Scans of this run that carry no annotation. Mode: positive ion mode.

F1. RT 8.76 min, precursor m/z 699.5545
579.5222 2
579.5464 3
581.4790 1
601.5283 3
646.6613 1
664.6104 1
664.6533 3
682.6324 1
682.7070 1
699.5640 100

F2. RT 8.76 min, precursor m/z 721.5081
59.0620 4
449.3592 3
450.3653 6
477.3927 4
478.3978 9
492.4131 5
519.4410 8
520.4474 23
580.5481 3
721.5082 100

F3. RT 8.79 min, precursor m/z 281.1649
65.0397 3
121.0293 5
122.0325 5
149.0232 55
150.0267 67
151.0278 100
205.0855 7
206.0899 8
207.0930 17
281.1663 19

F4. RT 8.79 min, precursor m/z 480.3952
88.1127 68
89.1173 42
90.1208 6
167.9944 20
339.2918 8
372.9856 21
462.2391 9
462.2695 9
463.3710 28
480.3972 100

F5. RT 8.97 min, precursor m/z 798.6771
149.0223 4
184.0728 4
279.1617 2
391.2856 22
497.3918 2
703.6169 5
721.6138 7
721.6433 4
763.6512 3
798.6707 100

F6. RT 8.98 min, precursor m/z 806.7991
521.4523 5
535.4334 5
547.4673 28
548.4765 74
549.4797 100
735.7426 11
753.7499 11
771.7580 7
789.6632 8
789.7690 42

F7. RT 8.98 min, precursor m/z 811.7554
492.4079 1
520.4443 1
549.4846 1
550.4928 2
552.5012 2
569.4603 1
578.5207 4
709.3821 5
776.6910 1
811.7505 100

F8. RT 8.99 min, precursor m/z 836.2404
357.0715 7
547.4689 8
549.4885 11
562.4592 5
563.4668 10
564.4704 8
565.4779 5
818.6984 5
819.6973 6
836.2429 100

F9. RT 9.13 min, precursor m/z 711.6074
439.3786 26
440.3818 40
465.3938 11
466.3968 18
467.4109 10
468.4141 20
493.4259 46
494.4296 100
522.4615 9
550.4910 5

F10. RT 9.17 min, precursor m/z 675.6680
360.3524 34
640.6284 100
658.6385 3
675.6653 12

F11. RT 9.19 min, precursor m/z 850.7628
547.4705 26
549.4886 65
551.5027 34
575.5063 43
576.4936 28
577.5170 100
603.5349 100
815.6709 28
815.7093 22
833.7122 23

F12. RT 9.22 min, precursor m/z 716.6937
59.0631 15
575.5038 36
601.5231 1
680.6236 1
699.5956 4
699.6409 1
716.6930 100

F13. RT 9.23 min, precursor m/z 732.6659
125.0001 3
149.1334 3
184.0729 100
185.0754 4
547.4761 2
591.5728 39
715.6196 4
715.6632 4
732.6653 95

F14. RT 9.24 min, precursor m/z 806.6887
88.1125 2
519.4404 2
521.4556 4
533.4210 4
535.4323 6
547.4730 33
549.4881 100
575.5063 2
789.6561 4
806.6907 65

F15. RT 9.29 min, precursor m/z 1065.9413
149.0224 11
261.1438 4
279.1593 8
360.3675 4
391.2850 100
392.2843 5
640.6318 66
658.6419 7
675.6626 48
767.6257 4

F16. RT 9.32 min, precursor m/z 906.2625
221.0850 4
281.0517 4
295.1027 1
341.0200 6
355.0715 14
415.0397 1
429.0896 20
503.1083 2
889.2394 2
906.2615 100

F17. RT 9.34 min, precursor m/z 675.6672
360.3535 16
640.6303 100
658.6409 2
675.6664 11

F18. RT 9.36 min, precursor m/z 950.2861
59.0627 4
601.5229 1
651.3368 1
653.3463 1
813.3622 1
843.6596 1
868.6959 1
892.6851 2
933.7689 2
950.2877 100

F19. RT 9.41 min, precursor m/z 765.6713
493.4215 10
494.4264 15
520.4423 13
521.4481 21
522.4524 23
523.4634 6
524.4673 5
547.4692 4
548.4761 9
765.6742 100

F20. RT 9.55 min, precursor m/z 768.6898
495.4328 11
496.4333 12
497.4395 7
522.4575 6
523.4615 11
524.4682 11
525.4680 8
550.4843 7
551.4836 7
768.6906 100

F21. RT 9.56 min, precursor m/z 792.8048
494.4298 8
519.4409 58
520.4443 100
521.4465 100
547.4725 39
548.4759 86
549.4779 94
574.4932 9
575.4956 13
775.6749 25

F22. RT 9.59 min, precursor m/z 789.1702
184.0735 40
517.4215 40
518.4282 20
519.4401 32
545.4533 28
547.4728 100
548.4748 35
549.4835 26
550.4933 12
604.5319 16

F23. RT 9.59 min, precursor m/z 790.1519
237.2212 6
311.2582 15
491.4110 10
493.4256 13
519.4404 93
545.4565 4
547.4709 100
573.4884 16
575.5051 6
773.6656 15

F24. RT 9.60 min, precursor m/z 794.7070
520.4451 9
521.4476 21
522.4512 28
523.4529 16
548.4775 8
549.4799 21
550.4835 30
551.4846 21
777.6766 4
794.7048 100

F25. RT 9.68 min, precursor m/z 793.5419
518.4270 13
519.4345 28
520.4407 45
521.4474 52
522.4518 46
548.4744 44
549.4800 81
550.4861 100
551.4949 78
552.4971 71

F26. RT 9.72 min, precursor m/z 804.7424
507.4414 20
519.4413 29
522.5251 14
533.4562 100
547.4722 64
550.5562 24
561.4885 45
573.4885 21
575.5034 17
786.7711 18

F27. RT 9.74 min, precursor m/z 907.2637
281.0507 2
341.0200 3
355.0705 5
356.0716 3
429.0876 6
430.0861 8
822.6717 4
847.6567 4
849.6852 4
907.2540 100

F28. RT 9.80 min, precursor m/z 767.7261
493.4252 53
494.4290 94
495.4410 42
496.4438 72
521.4570 16
522.4593 34
523.4716 8
524.4748 17
549.4869 41
550.4905 100

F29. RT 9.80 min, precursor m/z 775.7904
493.4260 12
519.4399 30
521.4559 100
547.4730 33
549.4898 37
575.5022 18
721.7558 10
739.7700 23
757.7831 32
775.7864 39

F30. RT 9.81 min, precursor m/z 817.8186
519.4382 4
544.4431 4
546.4554 7
547.4711 100
549.4884 4
550.4871 7
574.4871 7
575.5031 11
576.5065 17
801.6976 5

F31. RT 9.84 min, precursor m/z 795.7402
520.4442 34
521.4487 70
522.4557 93
523.4644 86
524.4659 71
549.4813 32
550.4891 71
551.4953 100
552.4985 90
578.5139 14

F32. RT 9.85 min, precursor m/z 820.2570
519.4410 11
520.4442 21
521.4506 7
547.4702 88
548.4743 100
549.4764 40
575.5031 13
576.5063 31
577.5099 8
802.7015 10

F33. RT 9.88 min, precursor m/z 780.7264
481.4247 11
493.4241 10
507.4404 100
509.4561 98
521.4562 48
535.4714 38
537.4872 18
549.4877 95
563.5029 18
577.5233 4

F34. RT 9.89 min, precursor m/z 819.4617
519.4399 39
520.4432 41
521.4553 14
522.4590 19
546.4598 18
547.4698 100
548.4731 90
575.5013 68
576.5044 71
802.6995 22

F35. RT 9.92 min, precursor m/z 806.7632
507.4410 25
519.4408 8
533.4561 11
535.4708 100
547.4716 63
549.4888 9
550.5551 14
563.5031 16
575.5031 27
788.7876 7

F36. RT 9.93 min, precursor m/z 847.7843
547.4667 20
548.4737 42
549.4786 55
550.4818 43
573.4850 19
574.4904 63
575.4939 100
576.4969 89
603.5262 12
830.7233 36

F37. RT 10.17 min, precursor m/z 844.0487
545.4579 13
547.4706 44
571.4680 8
573.4893 100
575.5032 14
601.5264 9
807.7996 5
808.7956 6
825.8241 10
827.7083 10

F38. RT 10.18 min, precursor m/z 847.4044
547.4733 64
548.4772 50
549.4893 32
550.4927 29
573.4895 42
574.4933 40
575.5035 100
576.5072 73
603.5369 31
604.5407 35

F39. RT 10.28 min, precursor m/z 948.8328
102.0919 5
144.1030 2
293.2278 3
311.2379 6
339.2892 5
601.5262 3
603.5366 100
627.5457 2
649.5205 48
931.7770 17

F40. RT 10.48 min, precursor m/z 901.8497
599.5029 13
600.5071 25
601.5178 75
602.5209 100
603.5342 49
604.5367 70
605.5517 10
606.5529 20
866.7668 9
884.7784 54

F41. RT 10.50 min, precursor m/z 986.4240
88.1140 8
102.1274 7
103.0849 1
103.1347 2
575.5027 2
577.5057 3
968.9065 5
969.6403 2
983.8137 3
986.4187 100

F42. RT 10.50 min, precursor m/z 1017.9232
576.5090 7
604.5325 4
717.6476 6
718.6478 14
746.6745 7
957.7233 5
957.7604 5
1000.8469 5
1000.9158 4
1017.9246 100

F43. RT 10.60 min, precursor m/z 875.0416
265.2532 2
339.2908 1
573.4892 3
575.5042 100
576.5081 3
577.5184 17
601.5183 18
603.5359 51
604.5397 1
857.7617 7

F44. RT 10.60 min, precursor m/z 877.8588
575.5033 41
576.5066 55
577.5175 76
578.5214 100
580.5358 21
603.5341 54
604.5379 76
605.5508 40
606.5526 56
860.7815 20

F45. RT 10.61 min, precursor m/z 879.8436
576.5082 20
577.5140 46
578.5211 81
579.5269 100
580.5297 82
604.5392 32
605.5429 64
606.5482 68
607.5580 34
608.5619 28

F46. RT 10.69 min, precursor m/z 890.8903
547.4741 25
575.5053 48
577.5206 27
589.5210 35
591.5353 100
593.5507 14
603.5362 69
605.5517 29
617.5528 35
619.5673 69

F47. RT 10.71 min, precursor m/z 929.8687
599.5027 59
600.5071 99
629.5505 46
630.5536 100
631.5674 45
632.5696 98
633.5835 42
634.5859 91
658.5856 39
912.8090 99

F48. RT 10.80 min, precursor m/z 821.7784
521.4623 5
522.4594 9
547.4747 29
548.4782 60
549.4879 51
550.4916 100
575.4969 2
576.5070 6
578.5261 9
804.7360 3

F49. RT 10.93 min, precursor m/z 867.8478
253.2530 1
579.5360 61
580.5392 100
865.0276 1

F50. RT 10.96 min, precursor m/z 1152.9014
547.4719 11
549.4896 8
853.7328 8
881.7533 10
985.7569 27
1057.7594 24
1075.7775 8
1087.8091 21
1117.8477 22
1152.8864 100

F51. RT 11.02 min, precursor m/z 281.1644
121.0297 4
122.0323 4
123.0322 3
149.0239 62
150.0270 83
151.0286 100
205.0858 5
206.0914 8
207.0912 23
281.1657 33

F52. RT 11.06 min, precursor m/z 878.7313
549.4876 14
576.5045 6
577.5187 86
578.5210 32
579.5327 80
604.5336 14
605.5483 100
606.5553 6
607.5585 23
878.7397 4

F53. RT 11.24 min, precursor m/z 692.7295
219.2113 30
237.2212 42
255.2309 100
301.1394 28
302.1429 20
413.2661 61
414.2679 90
421.4747 31
675.6995 36
692.7279 96

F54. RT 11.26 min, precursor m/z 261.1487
98.9759 100
99.9816 35
141.0022 35
158.9922 7
159.0029 7
160.0324 30
201.0573 25
242.9730 18

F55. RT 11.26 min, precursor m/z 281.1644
121.0280 3
122.0308 3
123.0356 3
149.0228 53
150.0267 82
151.0285 100
205.0819 5
206.0903 10
207.0919 19
281.1636 23

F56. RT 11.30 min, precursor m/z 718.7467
184.0732 2
245.2244 3
263.2369 5
281.2483 5
308.2943 1
577.5167 100
603.5371 4
718.7443 17

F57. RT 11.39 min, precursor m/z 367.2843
88.1127 100
89.1161 36
145.1008 1
159.1168 1
280.0991 1
322.3080 2

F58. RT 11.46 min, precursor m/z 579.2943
301.1413 100
579.2895 23

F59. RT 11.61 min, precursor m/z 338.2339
59.0619 100
60.0664 21
60.0831 30
88.1121 5
149.0254 9
149.1353 1
256.2598 6
280.1055 5
303.2450 3
321.2273 3

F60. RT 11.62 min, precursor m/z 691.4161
301.1413 34
413.2664 100
550.4866 3
576.5076 2
691.4218 31

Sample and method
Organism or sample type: Aedes albopictus
Sample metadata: method: QTOF positive mode; material: eggs; treatment: long day photoperiod (16h light:8h dark), non-diapause; time: 11 days post-oviposition
Project: Metabolomics Workbench ST000722 - GNPS - Metabolomics of Diapause in Aedes albopictus
Repository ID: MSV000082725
